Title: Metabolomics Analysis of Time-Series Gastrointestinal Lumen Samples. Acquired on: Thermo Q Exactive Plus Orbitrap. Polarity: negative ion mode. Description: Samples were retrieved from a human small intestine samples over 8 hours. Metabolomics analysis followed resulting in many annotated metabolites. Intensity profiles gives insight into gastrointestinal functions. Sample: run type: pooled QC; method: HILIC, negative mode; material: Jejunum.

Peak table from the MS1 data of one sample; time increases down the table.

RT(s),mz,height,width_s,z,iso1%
573,133.013,1.4e5,8,-,-
574,135.028,3.4e5,3,-,-
574,601.138,1.8e5,2,1,24
574,292.114,1.5e5,2,1,13
574,100.932,1.3e5,3,-,-
574,404.177,9.4e4,2,1,13
574,539.137,4.5e5,2,1,22
574,261.072,2.0e5,4,1,11
574,639.217,1.2e5,2,1,28
574,334.125,9.1e4,2,1,15
575,89.023,5.7e5,5,-,-
576,255.109,3.4e5,3,1,9
576,179.141,2.1e5,3,-,-
576,174.100,1.5e5,3,-,-
576,138.125,1.1e5,2,-,-
576,87.007,1.0e5,12,-,-
576,333.058,9.0e4,2,-,-
576,316.125,8.2e4,3,1,19
576,260.088,3.7e5,3,1,11
576,134.041,2.8e5,6,1,11
576,105.018,2.4e5,3,-,-
576,241.091,2.3e5,6,1,9
576,347.215,2.0e5,3,1,13
576,133.049,1.6e5,6,-,-
576,171.040,1.4e5,4,-,-
576,100.932,1.4e5,11,-,-
576,156.076,1.1e5,3,1,16
576,113.023,1.0e5,18,-,-
576,369.197,1.0e5,3,-,-
576,521.326,9.6e4,3,1,21
576,276.083,8.8e4,3,-,-
576,242.150,8.3e4,7,-,-
577,239.114,1.2e5,4,1,12
578,639.218,1.2e5,2,1,21
578,601.137,8.0e4,3,1,23
580,245.088,4.9e5,2,1,9
580,112.984,3.7e5,2,-,-
580,133.013,1.1e5,2,-,-
580,131.033,8.3e4,13,-,-
580,248.088,5.0e5,2,1,9
580,211.082,3.1e5,3,1,12
580,158.086,2.3e5,4,-,-
580,149.044,5.0e5,8,1,7
580,153.147,4.4e5,2,1,7
580,134.041,2.7e5,5,-,-
580,105.018,2.7e5,5,-,-
580,332.031,2.6e5,3,1,16
580,91.058,2.5e5,22,-,-
580,319.125,2.2e5,2,1,14
580,209.065,1.8e5,14,-,-
580,75.007,1.3e5,16,-,-
580,87.007,1.2e5,7,-,-
580,308.098,9.8e4,28,-,-
581,89.023,6.4e5,12,-,-
581,133.049,1.7e5,4,1,10
581,376.146,1.3e5,2,-,-
581,334.125,1.3e5,3,1,7
581,406.157,1.6e5,3,1,17
581,133.013,1.2e5,2,-,-
581,393.162,8.0e4,2,-,-
582,112.984,4.2e5,3,-,-
582,347.120,1.4e5,3,1,16
582,305.109,8.2e4,2,-,-
582,275.099,6.0e5,2,1,11
582,320.109,2.8e5,3,1,10
582,260.088,1.8e5,3,1,12
582,132.866,1.4e5,6,-,-
582,163.023,1.4e5,19,-,-
582,247.056,1.2e5,4,-,-
583,258.037,2.1e5,2,-,-
583,283.104,1.6e5,3,1,13
583,133.094,2.0e5,3,1,7
583,338.084,1.1e5,4,-,-
584,404.141,1.6e5,3,1,13
584,499.129,9.5e4,2,1,16
584,478.178,2.8e5,2,1,17
584,201.050,2.3e5,4,1,7
584,219.061,2.0e5,3,1,8
584,255.109,1.1e5,3,-,-
585,91.058,1.1e5,5,-,-
585,78.958,1.4e5,3,-,-
586,278.098,2.2e5,2,1,9
586,541.134,8.6e4,10,-,-
586,112.984,4.4e5,6,-,-
586,282.120,1.2e5,3,1,15
586,133.013,1.7e5,4,1,6
587,216.134,9.0e4,3,1,16
587,241.093,2.2e5,3,1,9
587,347.120,1.1e5,3,-,-
587,317.146,9.6e4,7,1,19
588,711.219,1.1e5,2,1,27
588,503.160,4.0e5,5,1,21
588,539.137,2.8e5,9,1,22
588,246.145,2.5e5,3,1,13
588,132.866,1.9e5,5,-,-
588,695.224,8.1e4,4,1,21
589,146.922,2.2e5,2,1,5
590,387.113,7.4e5,2,1,15
590,377.084,3.8e5,2,1,12
590,341.108,3.1e5,3,1,13
590,533.171,2.0e5,2,1,24
590,211.082,2.1e5,4,-,-
590,116.927,1.3e5,11,-,-
590,132.866,1.7e5,2,-,-
590,132.029,1.6e5,1,-,-
590,90.932,1.1e5,5,-,-
591,148.917,1.1e5,5,-,-
591,192.927,2.2e5,6,1,4
591,146.922,2.6e5,2,-,-
591,268.104,1.4e5,6,1,14
591,102.932,1.1e5,4,-,-
592,133.013,1.5e5,1,-,-
592,132.866,1.9e5,1,-,-
592,78.957,1.1e5,3,-,-
593,711.219,9.0e4,2,1,31
593,133.013,2.7e5,2,1,6
593,132.866,1.8e5,1,-,-
594,241.093,1.6e5,3,1,11
594,202.118,1.5e5,4,1,10
594,87.007,8.9e4,4,-,-
594,89.023,5.3e5,11,-,-
594,112.984,4.6e5,3,-,-
594,132.029,1.5e5,5,-,-
595,401.045,9.6e4,2,-,-
595,274.140,1.2e5,4,1,13
595,78.957,1.1e5,4,-,-
595,116.927,1.1e5,3,-,-
596,159.092,1.1e5,7,-,-
596,96.968,2.7e5,1,-,-
597,260.124,1.2e5,7,-,-
597,133.013,5.2e5,4,-,-
597,112.984,4.7e5,3,-,-
598,96.968,2.5e5,2,-,-
598,232.129,1.8e5,3,1,9
598,357.103,1.0e5,3,1,11
599,112.984,5.0e5,3,-,-
599,132.866,2.1e5,7,-,-
599,75.007,1.3e5,3,-,-
599,87.007,9.3e4,6,-,-
600,259.043,2.0e5,8,-,-
600,405.100,1.6e5,6,-,-
600,259.140,9.5e4,4,1,12
600,75.007,1.2e5,3,-,-
601,89.023,5.4e5,3,-,-
601,112.984,4.5e5,5,-,-
601,243.041,3.1e5,4,1,6
602,239.016,7.3e5,3,1,6
602,331.983,1.6e5,11,-,-
602,371.118,9.2e4,10,-,-
602,260.998,8.1e4,2,-,-
602,87.007,8.6e4,15,-,-
602,98.954,8.6e4,3,-,-
602,327.092,8.0e4,7,1,17
603,367.051,4.7e5,4,1,15
603,216.908,7.3e5,2,-,-
603,451.054,2.3e5,2,1,15
603,115.002,1.6e5,4,-,-
603,465.018,1.3e5,2,-,-
603,97.958,1.1e5,2,-,-
603,336.858,1.0e5,2,-,-
604,289.023,4.9e5,2,1,8
604,304.981,3.6e5,2,-,-
604,207.013,2.4e5,2,1,7
604,196.922,2.4e5,1,-,-
604,237.887,1.5e5,2,1,22
604,291.002,8.9e4,2,-,-
604,174.936,8.0e4,1,-,-
604,191.019,5.7e5,3,1,8
604,75.007,1.2e5,3,-,-
604,405.117,8.9e4,3,1,17
604,355.087,1.5e5,2,1,12
604,158.977,1.2e5,2,-,-
606,114.987,1.9e5,1,-,-
606,665.213,2.5e5,3,1,24
606,701.190,1.9e5,3,1,30
606,711.219,1.0e5,3,1,31
607,116.927,1.6e5,2,-,-
607,114.987,6.8e5,1,1,2
607,89.023,3.7e5,2,-,-
607,386.938,3.0e5,2,1,41
607,115.988,8.6e4,3,-,-
607,173.925,8.4e4,5,-,-
607,373.010,1.1e5,5,-,-
608,96.959,3.6e5,3,-,-
608,262.929,2.3e5,3,1,29
608,226.965,2.0e5,12,-,-
608,322.940,1.4e5,5,-,-
608,148.948,1.2e5,6,-,-
608,246.959,1.1e5,6,-,-
608,114.987,5.5e5,2,-,-
608,116.927,1.5e5,3,-,-
608,75.007,9.2e4,1,-,-
608,61.987,9.5e4,5,-,-
609,96.968,1.5e5,3,-,-
610,126.879,1.2e5,7,-,-
610,75.007,9.8e4,3,-,-
610,165.039,3.4e5,2,-,-
610,89.023,4.3e5,2,-,-
610,112.984,3.5e5,3,-,-
610,305.036,1.1e5,15,-,-
